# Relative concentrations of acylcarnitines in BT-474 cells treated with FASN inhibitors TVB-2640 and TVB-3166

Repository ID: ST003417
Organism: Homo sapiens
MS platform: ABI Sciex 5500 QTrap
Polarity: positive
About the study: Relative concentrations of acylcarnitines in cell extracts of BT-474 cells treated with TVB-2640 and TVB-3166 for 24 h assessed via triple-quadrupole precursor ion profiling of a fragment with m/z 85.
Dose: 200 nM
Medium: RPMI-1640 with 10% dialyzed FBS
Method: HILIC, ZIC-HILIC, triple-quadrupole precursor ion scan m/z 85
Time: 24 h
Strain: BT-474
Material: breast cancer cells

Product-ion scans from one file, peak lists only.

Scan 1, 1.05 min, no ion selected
M/Z	rel. int.
187.1	1.000
189.8	0.667
201.0	0.667
201.9	0.667
202.4	0.667
208.8	0.667
212.9	0.667
213.1	0.667
214.2	0.667
221.3	0.667
224.9	1.000
226.1	1.000
228.4	0.667
229.9	0.667
230.4	1.000
238.8	0.667
241.6	0.667
252.1	1.000
258.1	0.667
263.3	0.667
296.2	0.667
328.1	0.667
335.9	0.667
338.7	0.667
348.2	0.667
356.7	0.667
408.2	0.667
413.4	0.667

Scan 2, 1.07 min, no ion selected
M/Z	rel. int.
195.8	0.500
198.9	0.250
199.5	0.250
200.5	0.500
201.1	0.250
202.1	0.250
202.3	0.500
202.7	0.500
208.4	0.250
212.9	1.000
217.8	0.500
228.0	0.500
239.6	0.500
241.0	0.500
241.3	0.500
242.1	0.500
256.8	0.500
264.2	0.500
272.6	0.500
280.4	0.750
285.3	0.500
324.6	0.500
338.7	0.500
363.2	0.750
369.1	1.000
394.1	0.500
394.5	0.500
419.4	0.500

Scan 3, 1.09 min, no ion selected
M/Z	rel. int.
187.4	0.200
189.4	0.200
193.3	0.600
195.0	1.000
204.7	0.400
208.0	0.400
213.1	0.600
227.8	0.800
230.2	0.400
230.8	0.400
236.4	0.400
241.1	0.600
255.2	0.600
273.3	0.400
274.9	0.400
280.7	0.600
281.0	0.400
299.4	0.400
303.6	0.400
317.2	0.400
330.3	0.600
339.3	0.600
349.0	0.400
350.4	0.400
354.3	0.400
355.8	0.400
363.6	0.400
414.4	0.400

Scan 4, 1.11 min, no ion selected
M/Z	rel. int.
190.3	0.333
193.1	0.333
194.3	0.333
196.9	0.667
197.2	0.333
198.5	0.667
202.1	0.333
202.4	0.667
206.4	0.333
209.5	0.667
213.2	0.333
221.1	0.667
227.3	0.667
228.1	0.667
243.8	0.667
251.3	1.000
273.2	0.667
274.5	0.667
282.4	0.667
284.2	0.667
301.1	0.667
301.3	0.667
306.2	0.667
307.0	0.667
325.3	0.667
340.5	0.667
342.2	1.000
358.4	1.000

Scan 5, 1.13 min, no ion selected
M/Z	rel. int.
191.9	0.400
195.0	0.600
205.0	0.400
209.5	0.600
211.3	0.400
212.9	0.400
216.2	0.400
224.0	0.400
228.1	0.400
228.3	0.400
229.4	0.400
234.3	0.400
260.6	0.400
261.4	0.400
263.4	0.400
264.4	0.600
290.3	0.400
294.2	0.400
296.3	0.600
300.6	0.400
308.1	0.400
311.4	0.400
313.1	0.400
316.1	1.000
316.5	0.400
322.1	0.400
338.3	0.400
339.1	0.400

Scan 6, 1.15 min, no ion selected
M/Z	rel. int.
187.1	0.750
187.4	0.500
190.1	0.500
192.7	0.500
195.9	0.500
198.1	0.750
199.2	0.500
202.4	0.500
213.0	0.500
214.3	1.000
226.3	0.500
228.2	0.500
228.9	0.750
230.7	0.500
237.1	0.500
239.3	0.500
244.9	0.500
246.0	0.500
247.0	0.750
257.8	0.500
267.4	0.750
273.4	0.500
281.0	0.500
281.2	0.750
299.1	0.500
305.9	1.000
346.2	0.750
419.6	1.000

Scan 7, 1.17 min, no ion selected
M/Z	rel. int.
187.3	0.250
190.3	0.250
195.4	0.750
197.2	0.500
197.7	0.250
199.1	0.250
199.6	0.250
201.8	0.250
208.3	0.500
210.0	0.500
212.9	1.000
213.4	0.500
221.1	0.750
227.5	0.500
239.3	0.500
258.9	0.750
280.9	0.500
281.7	0.500
289.9	0.500
290.2	0.500
299.5	0.750
336.4	0.500
341.5	0.500
342.7	0.750
348.3	0.500
369.6	0.500
393.1	0.500
409.8	0.750

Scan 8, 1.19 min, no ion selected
M/Z	rel. int.
187.1	0.500
195.4	0.750
197.8	0.500
200.0	0.500
200.2	0.500
202.0	1.000
210.8	0.500
212.8	0.500
213.0	0.500
215.2	0.500
216.1	0.750
217.5	0.750
218.1	0.750
221.9	1.000
228.6	0.750
234.4	0.750
237.2	0.500
239.9	0.500
256.4	0.500
261.3	0.500
262.2	0.500
266.7	0.750
269.7	0.500
288.2	1.000
290.1	0.750
338.0	1.000
340.2	1.000
429.3	1.000

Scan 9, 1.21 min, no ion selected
M/Z	rel. int.
192.9	0.250
195.0	1.000
200.8	0.250
201.6	0.375
210.9	0.250
213.0	0.375
213.2	0.375
218.6	0.250
226.0	0.375
228.4	0.250
229.0	0.250
240.9	0.250
252.0	0.250
264.5	0.250
271.9	0.250
277.7	0.250
283.7	0.625
289.4	0.375
294.8	0.250
300.5	0.375
315.3	0.250
321.4	0.375
330.6	0.500
341.4	0.500
356.4	0.375
360.1	0.375
369.4	0.375
421.2	0.375

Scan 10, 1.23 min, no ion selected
M/Z	rel. int.
188.4	0.500
194.0	0.500
208.4	0.500
228.5	0.500
233.9	0.750
242.3	0.500
250.0	0.500
259.2	0.500
268.9	1.000
269.4	0.500
280.9	0.750
281.1	0.500
290.4	0.750
293.0	0.750
309.5	0.500
310.2	0.500
313.0	0.500
315.3	0.500
330.3	0.750
332.3	0.750
332.9	0.750
341.5	0.750
369.6	1.000
370.0	0.750
391.0	0.750
397.4	0.750
407.5	1.000
420.6	0.750

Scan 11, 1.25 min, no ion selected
M/Z	rel. int.
193.8	0.200
194.4	0.200
196.8	0.200
198.7	0.300
206.1	0.200
211.1	0.200
213.0	0.200
215.0	0.200
228.3	1.000
236.2	0.300
239.3	0.800
256.5	0.300
281.8	0.300
288.2	0.400
300.1	0.300
304.9	0.300
338.4	0.400
340.6	0.400
341.6	0.700
355.9	0.500
366.1	0.300
367.4	0.400
383.0	0.400
388.2	0.300
409.3	0.300
428.5	0.300
429.0	0.600
429.2	0.300

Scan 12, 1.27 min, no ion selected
M/Z	rel. int.
198.3	0.286
201.0	0.286
201.3	0.286
215.8	0.286
217.5	0.286
227.1	0.286
228.9	0.571
246.0	0.428
288.2	0.428
310.3	0.428
313.3	0.428
330.2	0.571
338.0	0.428
338.4	0.428
339.2	0.714
341.1	0.428
341.4	0.571
354.8	0.428
359.4	0.571
377.4	0.428
380.5	0.428
391.3	0.428
408.8	0.428
411.0	0.428
422.1	0.571
428.7	0.571
429.2	1.000
429.6	0.428
